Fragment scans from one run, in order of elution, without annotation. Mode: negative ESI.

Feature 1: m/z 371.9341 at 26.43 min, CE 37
126.9055	999

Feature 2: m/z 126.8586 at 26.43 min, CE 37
126.9054	999
127.0492	10

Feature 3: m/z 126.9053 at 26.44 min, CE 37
126.9054	999

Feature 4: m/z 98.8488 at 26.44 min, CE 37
82.9544	999

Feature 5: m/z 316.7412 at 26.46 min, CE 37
316.7401	999
126.9054	255
112.9857	27
72.9841	19
51.9734	13
224.7674	13
90.0023	10

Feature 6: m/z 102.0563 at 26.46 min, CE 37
102.0563	999
71.4749	890
71.4784	283
50.0286	231
68.9672	217
52.5760	211

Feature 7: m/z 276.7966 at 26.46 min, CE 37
126.9054	999
276.8002	739

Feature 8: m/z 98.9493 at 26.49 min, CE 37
98.9494	999
82.9545	47

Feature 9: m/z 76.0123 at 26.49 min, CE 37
76.0121	999
65.8311	117
58.0175	107
61.6100	104
61.4249	104
61.8707	102
56.9135	101
50.2714	101
51.0812	100
70.0371	100
52.9208	100
56.2223	99
68.2169	99
50.7227	99
57.9910	99
69.1803	98
60.9609	98
66.6167	98
71.7818	98
69.9552	94
56.4893	94
57.4014	94
69.7158	92
51.0333	91

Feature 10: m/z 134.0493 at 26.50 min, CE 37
134.0475	999
107.0366	378
92.0257	73
74.9698	43

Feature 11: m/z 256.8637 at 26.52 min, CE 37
126.9053	999
75.6087	37
59.1434	29

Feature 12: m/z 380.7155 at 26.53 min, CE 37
126.9054	999
380.7175	111

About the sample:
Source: Mus musculus
Mass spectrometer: Thermo Q Exactive Plus Orbitrap
Sample: treatment: 5 mM glutamine resupply after glutamine-free medium; material: primary hepatocytes; genotype: wild type; time: 60 min after glutamine; chromatography: Other; HILICpak VT50 2D column (150 mm x 2.0 mm, 5 µm particle size, Shodex, Japan)
Dataset: GLS2KO vs WT mouse hepatocytes
Accession: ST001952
